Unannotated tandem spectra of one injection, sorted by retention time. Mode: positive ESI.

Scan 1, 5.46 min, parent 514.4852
<pre>
514.4856:1000
88.1135:783
413.2701:191
454.3898:159
479.4406:85
436.3958:81
328.2003:30
454.3600:24
134.0908:19
100.1126:17
453.3861:12
59.0641:9
</pre>

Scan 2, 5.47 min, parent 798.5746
<pre>
391.2836:1000
149.0225:188
184.0717:116
279.1576:81
167.0332:54
408.3089:50
261.1523:45
739.4907:40
713.5551:27
113.1325:25
754.5555:23
739.4216:15
390.0177:15
71.0862:15
615.4868:14
362.1685:11
219.1732:11
763.5268:10
752.5142:10
</pre>

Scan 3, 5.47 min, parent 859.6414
<pre>
413.2660:1000
469.3304:158
469.3605:88
301.1466:24
777.5261:18
742.5294:11
</pre>

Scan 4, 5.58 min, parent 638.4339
<pre>
638.4316:1000
621.3105:370
88.1132:308
509.1836:73
565.2488:51
453.1234:21
279.1148:10
335.1712:9
223.0517:9
335.1876:6
271.1997:5
</pre>

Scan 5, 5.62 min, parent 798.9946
<pre>
391.2824:1000
149.0235:280
279.1579:271
392.2819:143
391.3103:95
757.5644:66
184.0737:65
167.0361:54
392.3099:24
71.0890:10
</pre>

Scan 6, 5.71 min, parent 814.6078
<pre>
756.5529:1000
814.6022:331
184.0730:117
755.4633:18
631.4682:15
</pre>

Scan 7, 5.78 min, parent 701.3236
<pre>
184.0734:1000
684.4893:273
550.3975:236
549.3955:174
414.3275:91
532.3958:77
415.3279:46
120.0899:37
</pre>

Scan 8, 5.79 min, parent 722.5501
<pre>
722.5483:1000
502.4994:67
520.5100:67
693.0164:59
682.4519:19
462.7941:16
693.5198:16
184.0728:12
280.2643:12
503.5077:10
703.5809:7
521.5136:7
682.4162:7
346.0138:7
720.7502:7
720.2443:7
264.2667:6
</pre>

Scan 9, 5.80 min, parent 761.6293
<pre>
703.5747:1000
184.0735:231
761.6256:184
</pre>

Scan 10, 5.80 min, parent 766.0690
<pre>
725.5556:1000
703.5748:610
726.5608:431
766.0580:378
707.4584:289
184.0726:273
666.4872:226
583.4659:179
727.5586:154
707.5359:105
667.4827:83
561.4823:77
645.4896:77
746.4841:69
542.4792:67
146.9818:57
706.5327:46
745.4578:41
542.5018:41
621.4742:40
704.5632:37
622.4865:35
</pre>

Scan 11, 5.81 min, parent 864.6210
<pre>
806.5683:1000
864.6260:585
846.6185:384
522.5161:151
521.5112:112
184.0734:96
520.5096:69
264.2693:42
265.2718:36
540.5233:30
504.5057:22
539.5243:19
503.5031:16
684.5636:13
266.2763:10
</pre>

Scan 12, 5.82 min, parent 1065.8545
<pre>
703.5733:1000
725.5576:653
1065.8483:430
184.0739:135
666.4840:134
704.5781:84
782.5754:59
806.5519:52
804.5472:29
726.5669:27
782.5539:23
542.4724:21
768.5582:20
521.5065:17
542.5013:17
723.2665:16
782.5413:14
805.5321:12
726.5384:12
726.5786:12
</pre>

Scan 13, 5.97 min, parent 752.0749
<pre>
693.5026:1000
692.4980:619
569.5075:591
568.5065:568
184.0745:85
476.3161:21
146.9824:20
750.1838:17
546.5298:16
528.5216:15
750.5419:13
547.5312:12
86.0974:11
</pre>

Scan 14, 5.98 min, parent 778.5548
<pre>
778.5480:1000
727.5720:103
719.4630:92
595.4694:89
728.5748:70
184.0725:45
645.4815:36
732.5524:31
733.5613:29
751.5748:25
770.4773:23
668.4903:21
669.5023:21
692.4860:14
752.5945:14
646.4950:12
743.6216:10
146.9827:10
754.5382:10
573.4982:9
473.3270:9
185.0744:8
</pre>

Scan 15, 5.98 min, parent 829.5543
<pre>
829.5539:1000
770.4814:180
646.4886:127
645.4862:29
769.4792:23
624.5064:17
184.0722:6
146.9812:6
826.9057:5
</pre>

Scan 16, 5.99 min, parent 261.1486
<pre>
98.9765:1000
160.0374:460
159.0315:382
159.0047:330
99.9781:234
158.9935:174
201.0690:156
178.0523:147
174.1342:145
141.0003:98
141.0079:98
140.0079:98
200.0496:78
88.1173:26
</pre>

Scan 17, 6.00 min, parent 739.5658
<pre>
739.5635:1000
680.4915:152
556.5051:131
413.2692:20
727.5740:16
597.4855:15
598.4861:11
550.4966:10
598.5028:6
146.9860:6
550.4585:6
59.0644:6
</pre>

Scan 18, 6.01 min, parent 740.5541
<pre>
740.5516:1000
599.5026:380
184.0726:140
681.5035:26
350.3418:10
337.2745:8
306.2792:7
557.5071:6
502.3238:5
</pre>

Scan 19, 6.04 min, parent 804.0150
<pre>
783.5695:1000
782.5696:984
745.4747:673
184.0730:595
621.4847:587
413.2661:541
784.5779:537
414.2687:231
185.0774:105
804.0164:97
778.5946:82
780.5346:69
599.5112:53
220.1772:49
786.5034:37
779.5863:33
769.4835:33
780.5771:32
778.5547:30
219.1694:29
779.5482:28
777.5958:28
</pre>

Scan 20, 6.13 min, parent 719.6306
<pre>
184.0734:1000
185.0760:352
186.0776:147
701.5849:56
124.9996:22
717.2983:22
</pre>

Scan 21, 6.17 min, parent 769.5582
<pre>
758.5692:1000
184.0730:237
721.4779:154
759.5736:126
597.4838:121
760.5725:41
575.5010:36
761.5797:32
502.3331:19
762.5821:16
146.9830:15
185.0764:12
598.4933:11
</pre>

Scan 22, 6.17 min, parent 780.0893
<pre>
759.5734:1000
721.4783:785
597.4860:613
758.5693:595
760.5724:534
184.0735:476
575.5052:157
146.9813:65
185.0751:59
761.5792:32
</pre>

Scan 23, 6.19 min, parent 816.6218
<pre>
758.5697:1000
816.6216:214
184.0731:132
808.5821:17
</pre>

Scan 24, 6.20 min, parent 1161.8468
<pre>
758.5695:1000
1161.8473:403
782.5669:370
781.5550:330
808.5885:309
759.5726:267
780.5502:253
806.5649:193
783.5728:150
184.0737:127
805.5531:108
807.5692:73
784.5838:57
804.5483:45
760.5806:44
783.5418:42
784.6038:32
747.4808:28
785.5826:27
722.4846:24
780.5810:21
721.4721:17
</pre>

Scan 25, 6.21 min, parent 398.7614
<pre>
319.1955:1000
398.7623:374
295.1918:48
86.0966:27
299.1636:26
163.0130:22
166.0631:21
320.2027:19
321.1985:14
153.0177:12
125.0001:12
338.9718:11
337.1994:11
</pre>

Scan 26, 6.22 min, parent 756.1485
<pre>
184.0732:1000
185.0753:111
731.6223:101
753.5768:70
125.0005:56
721.4656:36
753.6089:30
753.5484:27
752.5867:27
86.0979:26
597.4734:24
</pre>

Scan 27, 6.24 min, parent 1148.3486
<pre>
758.5715:1000
780.5469:777
808.5872:356
784.5779:263
808.5640:143
184.0722:138
785.5854:135
806.5563:111
759.5773:96
784.5495:86
746.5433:63
806.5678:62
809.5781:50
781.5768:49
719.5978:47
694.5734:46
830.6013:38
786.5891:37
721.5092:35
692.5691:34
830.5830:25
522.3472:20
</pre>

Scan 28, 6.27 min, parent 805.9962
<pre>
785.5876:1000
747.4914:857
784.5843:687
623.5007:595
786.5854:564
184.0737:502
601.5197:130
185.0758:49
146.9821:45
465.2388:15
803.9820:14
747.5810:13
86.0998:12
186.0775:11
</pre>

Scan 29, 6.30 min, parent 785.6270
<pre>
184.0725:1000
185.0750:458
783.0822:178
124.9999:82
523.3593:41
86.0977:36
522.3521:28
602.5197:25
</pre>

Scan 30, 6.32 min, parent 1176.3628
<pre>
784.5809:1000
785.5907:111
184.0730:58
806.5691:33
807.5710:19
783.5638:17
809.5796:15
808.5936:15
782.5587:13
780.5575:12
783.5919:11
758.5720:10
</pre>

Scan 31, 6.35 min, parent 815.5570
<pre>
759.5724:1000
815.5546:445
184.0733:317
630.5528:254
758.5739:95
798.5378:90
219.1750:82
756.5028:62
185.0780:41
742.4694:26
528.3344:21
784.5862:19
478.3279:18
629.5432:18
625.5187:17
506.3607:17
812.9734:17
742.4973:16
806.5734:15
808.5640:15
807.5565:14
524.3103:12
</pre>

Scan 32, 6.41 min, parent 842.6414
<pre>
784.5838:1000
842.6366:242
184.0729:100
</pre>

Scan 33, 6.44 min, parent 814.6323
<pre>
814.6252:1000
758.5682:477
184.0730:149
629.5483:31
755.4951:21
754.5890:9
186.0773:7
185.0760:7
796.5804:5
</pre>

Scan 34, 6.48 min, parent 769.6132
<pre>
580.5373:1000
184.0730:757
185.0761:214
579.5344:112
752.5505:102
767.1326:46
124.9999:24
</pre>

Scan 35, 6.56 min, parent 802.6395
<pre>
744.5878:1000
184.0731:176
760.5845:106
562.3259:52
219.1735:32
794.5988:14
782.5649:12
583.5112:12
220.1762:11
</pre>

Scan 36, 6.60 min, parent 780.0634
<pre>
780.0574:1000
184.0731:309
504.3460:78
478.3268:76
505.3462:48
651.9414:40
761.5912:32
760.5828:31
720.5219:29
577.5176:28
479.3324:24
596.5276:23
739.4562:17
762.5942:16
578.5179:15
666.2709:14
721.5370:12
651.4341:11
526.3331:10
597.5472:9
778.0813:9
491.8068:8
</pre>

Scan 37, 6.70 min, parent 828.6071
<pre>
828.6119:1000
770.6039:246
184.0727:130
772.5852:31
769.5165:9
</pre>

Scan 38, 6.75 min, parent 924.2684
<pre>
924.2664:1000
355.0706:195
371.1007:194
445.1201:163
429.0938:134
786.5972:90
341.0223:68
837.6070:67
429.0757:52
889.2051:49
281.0491:45
519.1310:43
889.2391:42
811.6171:39
827.6688:36
810.5903:36
864.4978:33
503.1008:31
223.0666:29
864.5475:29
836.6046:27
782.5606:27
</pre>

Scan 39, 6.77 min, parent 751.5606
<pre>
362.2764:1000
361.2730:854
610.5255:762
390.2753:672
391.2788:596
485.2856:87
733.5392:78
609.5274:60
484.2762:42
203.1777:41
465.3196:40
292.3014:39
269.2264:36
293.3029:32
270.2281:31
</pre>

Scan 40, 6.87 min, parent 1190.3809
<pre>
796.5770:1000
786.5908:870
809.5747:582
808.5569:562
812.6032:432
774.5906:363
784.5809:296
767.5743:293
1186.5365:292
766.5622:283
797.5720:259
1158.8103:252
787.6031:238
184.0747:232
832.5731:214
744.5883:193
808.5919:191
1172.3320:181
810.5878:181
796.6253:179
742.5732:173
775.6016:167
</pre>

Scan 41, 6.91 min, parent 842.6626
<pre>
842.6532:1000
786.5991:405
184.0734:109
783.5272:93
784.5887:75
782.5021:51
659.5363:19
739.4601:16
806.5022:12
657.5814:11
825.4620:5
</pre>

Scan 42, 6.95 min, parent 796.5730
<pre>
184.0729:1000
607.5654:710
655.5555:112
779.5756:67
794.0729:30
</pre>

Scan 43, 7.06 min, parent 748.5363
<pre>
748.5435:1000
184.0730:437
185.0767:104
88.1132:65
186.0778:52
264.2703:16
</pre>

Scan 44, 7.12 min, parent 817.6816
<pre>
817.6779:1000
184.0726:219
759.6345:185
465.3434:40
799.6645:30
758.5167:12
447.3337:5
</pre>

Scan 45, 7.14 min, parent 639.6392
<pre>
639.6371:1000
88.1133:380
534.5234:150
552.5291:68
622.3152:39
264.2699:34
504.5151:11
622.3443:10
282.2782:9
637.5974:8
510.1809:8
453.1179:7
516.5151:7
</pre>

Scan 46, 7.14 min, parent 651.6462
<pre>
534.5237:1000
552.5354:348
651.6408:323
264.2689:266
516.5154:70
282.2778:41
504.5168:31
252.2702:25
334.2396:14
</pre>

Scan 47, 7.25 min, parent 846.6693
<pre>
788.6139:1000
184.0726:522
787.5527:30
759.5752:29
759.6441:26
</pre>

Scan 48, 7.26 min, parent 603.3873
<pre>
88.1134:1000
89.1171:161
279.1192:114
88.0761:40
279.1059:28
335.1877:16
</pre>

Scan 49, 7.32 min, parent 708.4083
<pre>
708.4124:1000
667.2347:769
88.1133:115
593.5599:62
651.2115:49
691.5175:40
557.4478:37
406.3061:30
691.5804:24
406.2914:21
133.0652:17
691.4683:16
397.3147:12
673.5384:12
369.3432:12
</pre>

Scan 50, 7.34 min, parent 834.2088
<pre>
834.2202:1000
775.5779:767
651.5905:369
774.5791:294
371.1006:253
650.5843:202
355.0702:192
184.0729:173
821.6488:118
429.0938:109
776.6144:104
445.1183:101
281.0498:62
822.6567:50
807.6304:49
796.6331:47
341.0155:43
831.9955:36
814.6216:35
</pre>

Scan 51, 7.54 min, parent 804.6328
<pre>
804.6333:1000
413.2667:266
414.2699:251
184.0717:44
799.6655:35
761.5366:24
787.6685:20
798.6371:17
141.1396:14
745.4861:14
621.4860:14
387.2968:10
185.0781:10
418.3122:10
761.5625:9
638.5800:9
663.5678:8
626.5966:7
745.4639:6
142.1356:6
642.6144:6
796.5844:6
</pre>

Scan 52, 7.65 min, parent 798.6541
<pre>
391.2837:1000
787.6644:886
184.0725:328
750.5768:229
149.0237:153
657.5749:131
788.6768:113
407.3145:91
626.5809:84
167.0323:62
279.1576:58
408.3144:50
392.2986:43
261.1523:43
626.5998:25
787.6087:18
307.3018:16
390.0520:14
763.6129:13
113.1294:13
407.2925:10
</pre>

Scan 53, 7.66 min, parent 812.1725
<pre>
809.6543:1000
810.6538:749
788.6713:730
812.1638:727
787.6692:726
184.0733:486
752.5834:296
776.6014:200
627.5877:199
753.5764:186
751.5776:162
750.5777:161
652.6090:130
628.5891:117
777.6060:104
627.5354:87
629.5325:60
626.5820:57
146.9816:57
753.5176:47
777.5587:39
626.6052:35
</pre>

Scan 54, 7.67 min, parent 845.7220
<pre>
787.6687:1000
845.7162:291
184.0736:169
</pre>

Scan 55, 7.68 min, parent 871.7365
<pre>
813.6836:1000
871.7370:240
184.0733:137
811.6580:64
812.5648:30
752.5790:11
810.6432:11
</pre>

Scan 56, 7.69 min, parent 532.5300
<pre>
515.4130:1000
532.5295:798
151.0962:350
329.2137:333
143.0166:272
89.0610:51
115.0209:44
333.2980:43
133.0860:29
161.0273:27
347.2243:26
515.3591:26
55.0219:25
89.0066:21
319.2857:15
515.3424:14
403.2487:12
</pre>

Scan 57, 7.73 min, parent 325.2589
<pre>
88.1136:1000
325.2558:516
308.2465:332
180.1735:213
208.1662:174
84.0839:152
242.1902:106
208.1761:87
181.0593:81
127.0865:77
197.1406:64
83.0888:62
264.9845:49
59.0620:46
157.0952:38
99.0921:30
283.1785:25
238.1978:23
223.1051:23
</pre>

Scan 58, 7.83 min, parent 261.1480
<pre>
98.9757:1000
140.0040:757
159.0338:449
160.0352:394
99.9801:370
160.0011:261
201.0611:233
88.1142:227
141.0066:215
219.1237:214
158.9974:214
220.1001:173
219.0878:148
200.0557:138
200.0280:110
201.0945:95
201.0223:83
219.0481:66
178.0922:59
123.0880:49
86.0949:41
149.0988:41
</pre>

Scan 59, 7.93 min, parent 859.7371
<pre>
801.6782:1000
184.0716:311
799.6388:125
823.6634:87
758.5777:46
825.6835:45
842.5878:42
856.9673:41
835.6674:38
824.6567:38
799.4451:38
413.2619:34
794.5397:33
219.1736:32
764.5238:32
220.1716:25
837.6541:24
824.6037:21
809.6451:19
803.5323:19
799.5484:19
799.4926:19
</pre>

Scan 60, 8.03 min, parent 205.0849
<pre>
163.9658:1000
118.0886:922
127.9639:461
122.9398:452
187.9971:372
169.9687:348
103.0079:344
84.9960:313
88.1141:255
100.1184:204
161.1062:172
149.0158:83
</pre>

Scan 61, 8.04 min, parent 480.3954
<pre>
88.1129:1000
480.3954:956
89.1166:358
90.1193:42
372.9707:38
420.3177:25
393.2246:18
463.3640:14
414.2798:13
207.0285:13
</pre>

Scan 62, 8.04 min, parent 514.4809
<pre>
514.4810:1000
88.1122:791
413.2657:611
497.4713:183
496.5290:122
124.0849:46
102.1259:28
</pre>

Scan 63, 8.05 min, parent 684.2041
<pre>
684.2008:1000
429.0894:225
341.0169:150
355.0691:94
221.0848:40
281.0519:26
207.0324:21
266.9988:20
400.9779:16
489.0560:12
147.0671:11
295.0977:9
324.9823:8
651.1496:7
475.0091:7
73.0479:6
415.0391:5
</pre>

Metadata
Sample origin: Homo sapiens
Sample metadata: clinical group: healthy control; treatment: rest; material: plasma; method: reversed-phase LC-MS, positive mode, QTOF
Study: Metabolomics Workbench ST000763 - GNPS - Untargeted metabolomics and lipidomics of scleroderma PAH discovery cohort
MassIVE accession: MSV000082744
